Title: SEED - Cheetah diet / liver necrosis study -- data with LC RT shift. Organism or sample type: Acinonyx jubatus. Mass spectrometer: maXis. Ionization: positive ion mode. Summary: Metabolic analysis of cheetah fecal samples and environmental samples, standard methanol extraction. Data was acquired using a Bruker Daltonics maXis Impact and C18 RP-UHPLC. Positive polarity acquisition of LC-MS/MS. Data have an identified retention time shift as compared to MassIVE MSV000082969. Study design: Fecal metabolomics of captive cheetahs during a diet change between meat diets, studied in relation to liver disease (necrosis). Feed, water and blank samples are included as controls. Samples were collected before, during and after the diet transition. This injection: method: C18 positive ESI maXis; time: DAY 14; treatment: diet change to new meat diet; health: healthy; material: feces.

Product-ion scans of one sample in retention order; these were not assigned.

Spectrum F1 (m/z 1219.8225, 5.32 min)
<271.170, 6>
<335.237, 15>
<353.248, 86>
<354.251, 22>
<371.259, 44>
<372.262, 12>
<389.269, 100>
<390.272, 26>
<391.275, 4>
<407.279, 22>
<408.282, 6>
<795.539, 6>
<813.551, 27>
<814.554, 15>

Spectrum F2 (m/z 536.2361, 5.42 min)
<148.002, 6>
<372.259, 5>
<429.250, 6>
<502.231, 37>
<503.241, 16>
<520.245, 69>
<521.247, 18>
<522.245, 5>
<533.344, 100>
<534.347, 70>
<536.235, 95>

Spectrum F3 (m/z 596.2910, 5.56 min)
<126.054, 5>
<168.065, 3>
<204.086, 7>
<445.225, 6>
<463.237, 2>
<479.226, 2>
<534.222, 3>
<542.272, 2>
<576.267, 3>
<578.280, 8>
<579.285, 2>
<581.304, 2>
<594.276, 42>
<596.293, 100>

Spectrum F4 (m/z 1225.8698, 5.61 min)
<355.264, 57>
<356.267, 15>
<373.274, 100>
<374.278, 26>
<375.280, 4>
<391.285, 7>
<799.572, 8>
<800.575, 4>
<817.583, 28>
<818.586, 15>
<819.589, 4>

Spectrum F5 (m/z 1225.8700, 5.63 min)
<355.264, 57>
<356.267, 14>
<373.274, 100>
<374.277, 25>
<375.280, 3>
<391.285, 7>
<799.572, 7>
<800.576, 4>
<817.581, 23>
<818.585, 12>
<819.588, 3>

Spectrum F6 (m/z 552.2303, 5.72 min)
<166.085, 26>
<335.237, 26>
<395.227, 70>
<396.233, 19>
<413.239, 100>
<414.239, 25>
<431.250, 28>
<493.194, 90>
<494.204, 20>
<511.202, 93>
<512.207, 28>
<529.215, 81>
<530.223, 17>
<547.220, 15>

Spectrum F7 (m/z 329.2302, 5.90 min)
<81.070, 11>
<95.088, 5>
<109.102, 10>
<329.231, 100>

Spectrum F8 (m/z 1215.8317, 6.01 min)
<821.523, 13>
<822.524, 8>
<823.540, 100>
<824.544, 54>
<825.547, 13>

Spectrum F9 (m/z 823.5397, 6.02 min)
<413.264, 7>
<429.236, 15>
<431.251, 19>
<435.257, 7>
<447.244, 9>
<449.260, 23>
<465.252, 9>
<467.270, 14>
<468.271, 8>
<625.880, 5>
<805.531, 15>
<806.535, 8>
<821.520, 48>
<823.538, 100>

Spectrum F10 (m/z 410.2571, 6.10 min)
<107.085, 31>
<145.101, 59>
<149.134, 35>
<159.118, 30>
<161.131, 45>
<199.148, 42>
<225.166, 44>
<309.259, 100>
<310.267, 47>
<319.248, 43>
<327.267, 82>
<337.266, 32>
<355.264, 100>
<372.270, 31>

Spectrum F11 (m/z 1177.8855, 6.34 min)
<339.269, 6>
<357.279, 100>
<358.283, 28>
<359.286, 3>
<375.290, 20>
<376.293, 6>
<767.582, 3>
<785.592, 18>
<786.596, 10>

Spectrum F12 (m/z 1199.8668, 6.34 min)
<415.282, 100>
<416.286, 26>
<417.289, 4>
<433.293, 12>
<434.296, 3>
<807.575, 18>
<808.578, 10>

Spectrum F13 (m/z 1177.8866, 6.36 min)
<339.269, 13>
<340.272, 3>
<357.280, 100>
<358.283, 50>
<359.286, 6>
<375.290, 32>
<376.293, 8>
<393.300, 4>
<767.582, 5>
<785.593, 25>
<786.596, 14>
<787.600, 4>

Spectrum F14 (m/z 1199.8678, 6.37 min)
<413.267, 3>
<415.283, 100>
<416.286, 26>
<417.289, 4>
<433.293, 12>
<434.297, 3>
<807.575, 16>
<808.578, 9>

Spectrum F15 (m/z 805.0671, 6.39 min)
<357.279, 26>
<358.283, 7>
<413.266, 47>
<414.270, 12>
<415.282, 100>
<416.286, 20>
<433.293, 13>
<608.418, 3>
<608.920, 3>

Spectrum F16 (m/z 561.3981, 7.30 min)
<491.295, 3>
<561.396, 100>

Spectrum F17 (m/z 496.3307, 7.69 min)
<495.337, 4>
<496.331, 100>

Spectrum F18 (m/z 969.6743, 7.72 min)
<175.138, 5>
<969.672, 100>

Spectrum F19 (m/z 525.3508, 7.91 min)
<390.250, 4>
<525.352, 100>

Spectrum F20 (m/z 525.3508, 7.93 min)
<313.207, 3>
<389.242, 3>
<505.339, 3>
<525.351, 100>

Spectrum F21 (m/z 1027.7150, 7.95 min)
<1027.714, 100>

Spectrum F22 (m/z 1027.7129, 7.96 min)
<1027.576, 4>
<1027.714, 100>

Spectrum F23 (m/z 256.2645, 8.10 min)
<88.075, 10>
<102.091, 12>
<115.964, 11>
<116.109, 6>
<116.969, 6>
<256.266, 100>

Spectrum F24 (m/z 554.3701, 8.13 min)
<551.630, 8>
<554.373, 100>

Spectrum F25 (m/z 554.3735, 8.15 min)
<331.211, 2>
<389.253, 2>
<447.295, 2>
<551.639, 1>
<554.373, 100>

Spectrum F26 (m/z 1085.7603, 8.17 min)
<1085.754, 100>

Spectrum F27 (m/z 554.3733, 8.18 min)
<389.245, 1>
<447.288, 1>
<551.635, 3>
<554.372, 100>

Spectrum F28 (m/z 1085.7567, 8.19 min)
<1085.657, 4>
<1085.755, 100>

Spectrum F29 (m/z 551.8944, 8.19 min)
<331.208, 100>
<387.235, 55>
<505.338, 84>

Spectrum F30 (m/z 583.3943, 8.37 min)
<389.254, 2>
<558.013, 1>
<583.394, 100>

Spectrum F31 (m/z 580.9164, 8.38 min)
<99.078, 74>
<389.254, 72>
<447.291, 64>
<505.329, 100>

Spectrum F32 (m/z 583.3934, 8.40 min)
<117.092, 1>
<389.254, 1>
<447.294, 1>
<505.340, 1>
<558.025, 1>
<563.375, 1>
<583.393, 100>

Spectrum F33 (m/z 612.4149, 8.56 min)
<184.890, 4>
<612.414, 100>

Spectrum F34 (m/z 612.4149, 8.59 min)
<117.091, 2>
<184.890, 1>
<389.263, 1>
<447.293, 2>
<612.415, 100>

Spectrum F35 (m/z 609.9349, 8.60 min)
<117.091, 56>
<389.247, 47>
<447.294, 100>
<505.339, 43>
<563.377, 40>

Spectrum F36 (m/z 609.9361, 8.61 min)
<117.093, 100>
<186.128, 57>
<356.071, 57>
<389.265, 60>
<447.296, 98>
<505.329, 64>

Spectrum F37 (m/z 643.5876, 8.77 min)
<137.009, 6>
<153.004, 4>
<171.014, 5>
<391.316, 6>
<641.437, 100>
<641.937, 62>

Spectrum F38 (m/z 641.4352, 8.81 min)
<121.013, 4>
<137.010, 2>
<153.005, 2>
<171.013, 5>
<389.256, 1>
<391.302, 4>
<505.345, 1>
<564.391, 1>
<641.436, 100>

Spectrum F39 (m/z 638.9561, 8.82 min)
<117.091, 64>
<137.010, 94>
<153.003, 79>
<171.016, 92>
<389.247, 100>
<391.315, 51>
<447.301, 80>

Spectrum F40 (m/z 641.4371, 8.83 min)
<121.012, 4>
<137.010, 3>
<153.004, 2>
<155.019, 2>
<171.016, 5>
<284.812, 1>
<389.252, 2>
<391.312, 3>
<447.294, 1>
<641.436, 100>

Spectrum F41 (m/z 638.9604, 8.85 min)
<284.816, 100>
<563.377, 91>

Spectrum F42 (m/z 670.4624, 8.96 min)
<184.890, 7>
<419.337, 7>
<644.601, 5>
<670.458, 100>

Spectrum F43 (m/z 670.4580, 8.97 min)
<137.012, 3>
<354.792, 3>
<372.801, 3>
<392.314, 3>
<447.298, 4>
<563.399, 3>
<670.459, 100>

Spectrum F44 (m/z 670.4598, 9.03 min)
<137.007, 2>
<153.003, 2>
<171.015, 2>
<331.206, 2>
<354.804, 2>
<389.260, 2>
<391.301, 2>
<419.352, 2>
<670.458, 100>

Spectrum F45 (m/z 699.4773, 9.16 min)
<699.414, 5>
<699.476, 100>
<699.798, 5>

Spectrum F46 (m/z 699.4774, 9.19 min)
<505.330, 3>
<699.479, 100>

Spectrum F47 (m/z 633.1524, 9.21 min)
<223.064, 4>
<224.065, 3>
<225.050, 3>
<227.045, 2>
<267.001, 3>
<285.009, 5>
<287.011, 4>
<299.061, 4>
<301.060, 4>
<355.066, 3>
<356.071, 3>
<357.067, 15>
<358.071, 3>
<633.151, 100>

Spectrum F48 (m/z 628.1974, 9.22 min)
<73.048, 9>
<149.046, 11>
<223.065, 36>
<224.070, 8>
<225.043, 14>
<267.001, 10>
<281.052, 18>
<285.010, 30>
<299.062, 35>
<341.019, 10>
<355.071, 100>
<356.073, 18>
<357.070, 16>
<359.033, 15>

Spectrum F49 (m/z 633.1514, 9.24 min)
<149.060, 5>
<209.030, 6>
<223.065, 5>
<269.002, 6>
<286.012, 5>
<287.007, 7>
<355.069, 8>
<357.067, 11>
<358.061, 5>
<373.091, 5>
<631.507, 5>
<633.150, 100>

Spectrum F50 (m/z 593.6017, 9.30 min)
<309.327, 14>
<310.312, 100>
<311.316, 24>
<312.315, 4>
<327.339, 33>
<328.341, 4>

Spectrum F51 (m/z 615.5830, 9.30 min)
<540.010, 5>
<615.583, 100>

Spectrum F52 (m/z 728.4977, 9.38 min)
<284.810, 6>
<389.255, 5>
<728.500, 100>

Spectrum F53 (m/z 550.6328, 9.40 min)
<184.887, 5>
<550.634, 100>

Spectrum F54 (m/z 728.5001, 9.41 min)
<184.889, 3>
<728.500, 100>

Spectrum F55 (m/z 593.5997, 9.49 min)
<309.329, 22>
<310.312, 100>
<311.315, 24>
<327.339, 29>
<328.341, 6>
<593.599, 6>

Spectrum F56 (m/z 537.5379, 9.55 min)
<184.890, 5>
<256.264, 9>
<281.297, 14>
<282.280, 100>
<283.284, 31>
<284.291, 5>
<299.307, 18>
<300.306, 9>
<318.791, 6>

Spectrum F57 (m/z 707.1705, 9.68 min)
<223.067, 3>
<225.059, 3>
<267.001, 2>
<285.010, 2>
<299.062, 3>
<300.061, 2>
<355.071, 4>
<356.070, 3>
<357.066, 8>
<358.068, 2>
<359.029, 3>
<361.023, 2>
<431.093, 2>
<707.171, 100>

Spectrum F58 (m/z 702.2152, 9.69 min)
<223.065, 41>
<225.043, 14>
<281.052, 16>
<285.010, 37>
<297.084, 11>
<299.064, 37>
<341.020, 12>
<355.071, 100>
<356.070, 35>
<357.071, 18>
<359.030, 30>
<371.102, 23>
<429.089, 17>
<430.096, 12>

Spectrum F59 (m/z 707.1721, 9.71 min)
<223.061, 3>
<224.065, 3>
<282.051, 2>
<287.013, 2>
<288.011, 2>
<299.064, 4>
<343.017, 2>
<355.067, 4>
<356.071, 4>
<357.070, 8>
<360.027, 2>
<361.034, 7>
<431.088, 3>
<707.171, 100>

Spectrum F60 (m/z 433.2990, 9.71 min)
<164.987, 38>
<179.002, 100>
<180.981, 24>
<194.995, 94>
<196.975, 31>
<197.012, 54>
<198.991, 29>
<210.991, 39>
<213.007, 55>
<214.986, 42>
<229.002, 67>
<230.001, 23>
<267.088, 20>
<433.299, 27>
